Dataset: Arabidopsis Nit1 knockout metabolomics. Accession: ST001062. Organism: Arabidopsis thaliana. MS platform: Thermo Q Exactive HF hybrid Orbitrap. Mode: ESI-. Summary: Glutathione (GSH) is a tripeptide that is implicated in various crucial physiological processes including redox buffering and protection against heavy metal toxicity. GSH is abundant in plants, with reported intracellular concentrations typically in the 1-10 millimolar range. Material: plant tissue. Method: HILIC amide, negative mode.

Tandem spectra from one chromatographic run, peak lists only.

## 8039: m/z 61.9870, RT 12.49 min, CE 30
mzs <- c(61.9870)
intensities <- c(100.0)

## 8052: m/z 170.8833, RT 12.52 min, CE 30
mzs <- c(124.8901, 61.9870, 122.8931)
intensities <- c(100.0, 10.0, 1.6)

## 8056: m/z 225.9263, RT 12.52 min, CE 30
mzs <- c(61.9870, 225.9266)
intensities <- c(100.0, 57.6)

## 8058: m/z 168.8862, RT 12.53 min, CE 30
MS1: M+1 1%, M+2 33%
mzs <- c(122.8931, 61.9870, 122.8718)
intensities <- c(100.0, 9.2, 1.2)

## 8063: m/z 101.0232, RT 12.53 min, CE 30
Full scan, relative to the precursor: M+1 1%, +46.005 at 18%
mzs <- c(73.0281, 59.0125, 101.0235, 75.1059)
intensities <- c(100.0, 67.3, 29.2, 20.9)

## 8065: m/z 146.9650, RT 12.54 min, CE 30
mzs <- c(61.9870, 146.9649)
intensities <- c(100.0, 1.0)

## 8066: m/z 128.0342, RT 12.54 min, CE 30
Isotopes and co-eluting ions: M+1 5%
mzs <- c(128.0342, 50.9522, 62.9620)
intensities <- c(100.0, 2.6, 2.5)

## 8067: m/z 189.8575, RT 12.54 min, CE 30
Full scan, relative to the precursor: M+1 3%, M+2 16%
mzs <- c(143.8642, 161.8749, 61.9870, 189.8575)
intensities <- c(100.0, 48.2, 15.6, 15.3)

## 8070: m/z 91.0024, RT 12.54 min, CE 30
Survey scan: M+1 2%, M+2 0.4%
mzs <- c(66.3424, 54.6604, 62.1750)
intensities <- c(100.0, 91.5, 87.8)

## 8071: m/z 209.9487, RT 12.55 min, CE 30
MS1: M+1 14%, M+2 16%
mzs <- c(61.9870, 209.9488)
intensities <- c(100.0, 78.0)

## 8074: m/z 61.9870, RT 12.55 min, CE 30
mzs <- c(61.9870)
intensities <- c(100.0)

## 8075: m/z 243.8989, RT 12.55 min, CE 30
mzs <- c(61.9870, 197.9061, 243.8994, 215.9202, 103.9191, 151.9163, 149.9120, 105.9235, 213.9164, 105.9170)
intensities <- c(100.0, 45.3, 43.5, 7.4, 5.2, 4.6, 3.0, 2.4, 2.0, 1.5)

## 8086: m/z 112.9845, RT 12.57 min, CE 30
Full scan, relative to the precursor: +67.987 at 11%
mzs <- c(96.8426, 67.5335, 69.7873, 64.7394, 66.6160, 76.8821)
intensities <- c(100.0, 93.9, 92.8, 89.6, 87.0, 86.8)

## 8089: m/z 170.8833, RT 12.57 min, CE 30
mzs <- c(124.8902, 61.9870, 122.8933)
intensities <- c(100.0, 9.1, 1.6)

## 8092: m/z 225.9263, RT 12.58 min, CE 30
mzs <- c(61.9870, 225.9264)
intensities <- c(100.0, 57.6)

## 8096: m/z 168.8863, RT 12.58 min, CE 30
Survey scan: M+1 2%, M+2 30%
mzs <- c(122.8931, 61.9870, 122.9150)
intensities <- c(100.0, 9.1, 1.1)

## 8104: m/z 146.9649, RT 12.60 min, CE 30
mzs <- c(61.9870)
intensities <- c(100.0)

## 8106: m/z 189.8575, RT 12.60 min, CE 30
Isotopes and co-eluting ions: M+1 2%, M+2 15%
mzs <- c(143.8642, 161.8750, 61.9871, 189.8576)
intensities <- c(100.0, 48.2, 16.4, 13.9)

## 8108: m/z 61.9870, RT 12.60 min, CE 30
mzs <- c(61.9870)
intensities <- c(100.0)

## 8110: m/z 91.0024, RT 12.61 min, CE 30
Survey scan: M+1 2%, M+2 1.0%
mzs <- c(70.7906)
intensities <- c(100.0)

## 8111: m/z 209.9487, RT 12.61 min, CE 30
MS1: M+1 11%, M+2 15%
mzs <- c(61.9870, 209.9488)
intensities <- c(100.0, 76.2)

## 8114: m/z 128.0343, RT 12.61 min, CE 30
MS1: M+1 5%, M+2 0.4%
mzs <- c(128.0342, 103.6831, 115.4939)
intensities <- c(100.0, 2.3, 2.0)

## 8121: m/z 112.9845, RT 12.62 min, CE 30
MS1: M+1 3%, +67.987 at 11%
mzs <- c(76.1859, 105.0087, 90.9528)
intensities <- c(100.0, 99.3, 87.1)

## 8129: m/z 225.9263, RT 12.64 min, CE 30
mzs <- c(61.9870, 225.9264)
intensities <- c(100.0, 67.3)

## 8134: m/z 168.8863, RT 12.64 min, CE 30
mzs <- c(122.8931, 61.9871, 122.8717)
intensities <- c(100.0, 8.8, 1.3)

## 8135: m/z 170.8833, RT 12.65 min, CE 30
mzs <- c(124.8902, 61.9871)
intensities <- c(100.0, 9.5)

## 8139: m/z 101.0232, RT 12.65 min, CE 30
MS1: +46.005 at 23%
mzs <- c(73.0284, 59.0125, 101.0235, 63.0634)
intensities <- c(100.0, 80.0, 44.2, 22.2)

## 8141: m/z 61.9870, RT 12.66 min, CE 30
mzs <- c(61.9870)
intensities <- c(100.0)

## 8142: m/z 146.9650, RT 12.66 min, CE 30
mzs <- c(61.9870)
intensities <- c(100.0)

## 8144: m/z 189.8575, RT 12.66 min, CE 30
mzs <- c(143.8642, 161.8749, 61.9871, 189.8576)
intensities <- c(100.0, 48.4, 17.6, 14.9)

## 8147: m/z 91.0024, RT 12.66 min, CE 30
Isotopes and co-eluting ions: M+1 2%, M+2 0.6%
mzs <- c(73.4513)
intensities <- c(100.0)

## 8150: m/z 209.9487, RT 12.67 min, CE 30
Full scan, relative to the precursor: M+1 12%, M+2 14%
mzs <- c(61.9870, 209.9488)
intensities <- c(100.0, 73.2)

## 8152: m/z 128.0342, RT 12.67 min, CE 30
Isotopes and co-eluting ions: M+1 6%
mzs <- c(128.0343, 75.7279, 61.5891, 124.9318, 94.5584)
intensities <- c(100.0, 2.6, 2.4, 2.4, 2.3)

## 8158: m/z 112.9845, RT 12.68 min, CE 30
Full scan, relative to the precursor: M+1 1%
mzs <- c(68.9945, 102.0663, 96.3080, 100.6815, 67.2968)
intensities <- c(100.0, 66.2, 56.9, 54.0, 48.6)

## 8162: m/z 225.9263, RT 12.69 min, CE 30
mzs <- c(61.9870, 225.9265, 214.8925)
intensities <- c(100.0, 66.2, 1.0)

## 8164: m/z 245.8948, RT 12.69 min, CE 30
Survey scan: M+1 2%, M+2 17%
mzs <- c(61.9870, 245.8948, 199.9012, 216.5175, 216.5398)
intensities <- c(100.0, 44.9, 36.1, 3.8, 1.4)

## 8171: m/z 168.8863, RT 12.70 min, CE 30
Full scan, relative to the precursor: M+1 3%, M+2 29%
mzs <- c(122.8931, 61.9870, 122.9144)
intensities <- c(100.0, 9.5, 1.4)

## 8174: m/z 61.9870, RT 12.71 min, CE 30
mzs <- c(61.9870)
intensities <- c(100.0)

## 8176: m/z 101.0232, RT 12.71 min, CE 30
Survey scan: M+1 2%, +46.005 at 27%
mzs <- c(73.0283, 59.0126, 101.0229, 53.9373)
intensities <- c(100.0, 41.1, 40.3, 22.7)

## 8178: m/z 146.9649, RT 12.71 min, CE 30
mzs <- c(61.9870)
intensities <- c(100.0)

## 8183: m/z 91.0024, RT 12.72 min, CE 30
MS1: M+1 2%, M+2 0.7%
mzs <- c(70.5597, 75.1714, 51.7419, 52.6619, 84.6096, 50.8262, 63.3224, 54.3161)
intensities <- c(100.0, 96.1, 90.8, 89.8, 87.3, 84.0, 82.1, 77.5)

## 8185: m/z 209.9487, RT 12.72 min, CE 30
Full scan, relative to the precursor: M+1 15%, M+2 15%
mzs <- c(61.9870, 209.9487)
intensities <- c(100.0, 75.7)

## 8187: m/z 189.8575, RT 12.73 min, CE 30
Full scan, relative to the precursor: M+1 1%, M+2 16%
mzs <- c(143.8642, 161.8749, 61.9870, 189.8576)
intensities <- c(100.0, 47.6, 14.8, 13.1)

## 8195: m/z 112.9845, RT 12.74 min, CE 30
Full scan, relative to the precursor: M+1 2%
mzs <- c(68.9943, 83.4135, 75.1004)
intensities <- c(100.0, 82.5, 66.2)

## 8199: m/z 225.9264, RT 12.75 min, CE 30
mzs <- c(61.9870, 225.9264)
intensities <- c(100.0, 56.3)

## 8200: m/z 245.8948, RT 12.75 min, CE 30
mzs <- c(61.9871, 199.9013, 245.8951, 214.9082, 153.9095)
intensities <- c(100.0, 38.0, 36.1, 6.5, 1.4)

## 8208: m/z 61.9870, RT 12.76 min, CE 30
mzs <- c(61.9870)
intensities <- c(100.0)

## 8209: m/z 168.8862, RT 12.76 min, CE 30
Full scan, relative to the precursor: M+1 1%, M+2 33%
mzs <- c(122.8931, 61.9870, 122.9155)
intensities <- c(100.0, 8.5, 1.1)

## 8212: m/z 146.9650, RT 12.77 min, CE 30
mzs <- c(61.9871)
intensities <- c(100.0)

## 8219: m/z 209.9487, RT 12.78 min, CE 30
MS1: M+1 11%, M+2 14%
mzs <- c(61.9870, 209.9488)
intensities <- c(100.0, 73.3)

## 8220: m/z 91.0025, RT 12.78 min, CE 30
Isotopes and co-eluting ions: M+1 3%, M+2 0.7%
mzs <- c(65.0788, 70.2658, 69.7208)
intensities <- c(100.0, 99.9, 95.2)

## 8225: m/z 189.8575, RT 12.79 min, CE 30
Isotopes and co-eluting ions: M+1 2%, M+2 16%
mzs <- c(143.8642, 161.8749, 61.9870, 189.8576)
intensities <- c(100.0, 50.3, 16.8, 15.2)

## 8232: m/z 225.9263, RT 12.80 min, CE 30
mzs <- c(61.9870, 225.9264)
intensities <- c(100.0, 57.5)

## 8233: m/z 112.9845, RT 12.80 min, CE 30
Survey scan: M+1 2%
mzs <- c(68.9947, 84.7878, 57.3843, 85.4614, 51.2923, 51.7294)
intensities <- c(100.0, 82.5, 79.3, 78.6, 71.8, 69.1)

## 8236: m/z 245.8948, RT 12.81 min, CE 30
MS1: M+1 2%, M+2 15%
mzs <- c(61.9871, 245.8947, 199.9014, 214.8927)
intensities <- c(100.0, 36.8, 35.0, 5.6)

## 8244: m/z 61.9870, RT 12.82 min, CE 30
mzs <- c(61.9870)
intensities <- c(100.0)

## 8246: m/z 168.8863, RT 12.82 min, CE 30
mzs <- c(122.8931, 61.9870, 122.8713)
intensities <- c(100.0, 8.8, 1.1)

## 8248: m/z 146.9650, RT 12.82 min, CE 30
mzs <- c(61.9870)
intensities <- c(100.0)

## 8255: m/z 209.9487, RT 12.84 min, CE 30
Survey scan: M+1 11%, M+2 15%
mzs <- c(61.9870, 209.9487)
intensities <- c(100.0, 71.0)

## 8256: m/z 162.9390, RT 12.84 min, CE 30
mzs <- c(61.9870, 64.8898, 73.9113)
intensities <- c(100.0, 1.2, 1.0)

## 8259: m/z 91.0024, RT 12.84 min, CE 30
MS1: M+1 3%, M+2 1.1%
mzs <- c(88.9887)
intensities <- c(100.0)

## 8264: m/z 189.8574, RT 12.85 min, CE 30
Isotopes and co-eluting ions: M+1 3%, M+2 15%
mzs <- c(143.8642, 161.8750, 61.9870, 189.8577)
intensities <- c(100.0, 48.3, 17.0, 14.0)

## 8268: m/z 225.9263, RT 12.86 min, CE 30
mzs <- c(61.9870, 225.9264)
intensities <- c(100.0, 72.4)

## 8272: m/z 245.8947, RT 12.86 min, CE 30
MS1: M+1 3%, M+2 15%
mzs <- c(61.9871, 199.9012, 245.8949, 214.9040, 153.9077, 63.9911)
intensities <- c(100.0, 37.4, 35.0, 6.0, 1.4, 1.0)

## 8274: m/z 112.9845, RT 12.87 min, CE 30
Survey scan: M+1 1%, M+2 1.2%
mzs <- c(68.9944, 86.8986, 104.4209, 58.5589, 61.8589, 110.9656)
intensities <- c(100.0, 71.5, 67.3, 61.7, 59.2, 56.5)

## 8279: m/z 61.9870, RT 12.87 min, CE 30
mzs <- c(61.9870)
intensities <- c(100.0)

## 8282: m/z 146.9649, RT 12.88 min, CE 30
mzs <- c(61.9870)
intensities <- c(100.0)

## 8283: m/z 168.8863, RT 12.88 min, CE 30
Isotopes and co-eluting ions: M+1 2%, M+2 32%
mzs <- c(122.8931, 61.9870)
intensities <- c(100.0, 9.5)

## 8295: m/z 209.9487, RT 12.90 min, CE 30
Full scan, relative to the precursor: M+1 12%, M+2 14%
mzs <- c(61.9871, 209.9488)
intensities <- c(100.0, 74.9)

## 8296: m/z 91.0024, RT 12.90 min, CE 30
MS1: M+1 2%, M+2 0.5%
mzs <- c(62.5641)
intensities <- c(100.0)

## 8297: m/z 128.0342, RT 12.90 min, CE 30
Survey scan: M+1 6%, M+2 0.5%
mzs <- c(128.0343, 60.9863)
intensities <- c(100.0, 2.2)

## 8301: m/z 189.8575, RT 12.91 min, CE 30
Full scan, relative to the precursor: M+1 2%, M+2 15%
mzs <- c(143.8642, 161.8749, 61.9870, 189.8576, 141.8670)
intensities <- c(100.0, 47.8, 16.9, 15.0, 1.0)

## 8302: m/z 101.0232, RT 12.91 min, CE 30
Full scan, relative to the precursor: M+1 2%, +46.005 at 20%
mzs <- c(73.0283, 59.0125, 101.0229, 53.0357)
intensities <- c(100.0, 95.6, 50.8, 38.4)

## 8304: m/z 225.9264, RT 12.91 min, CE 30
mzs <- c(61.9870, 225.9264, 216.7809)
intensities <- c(100.0, 64.7, 1.3)
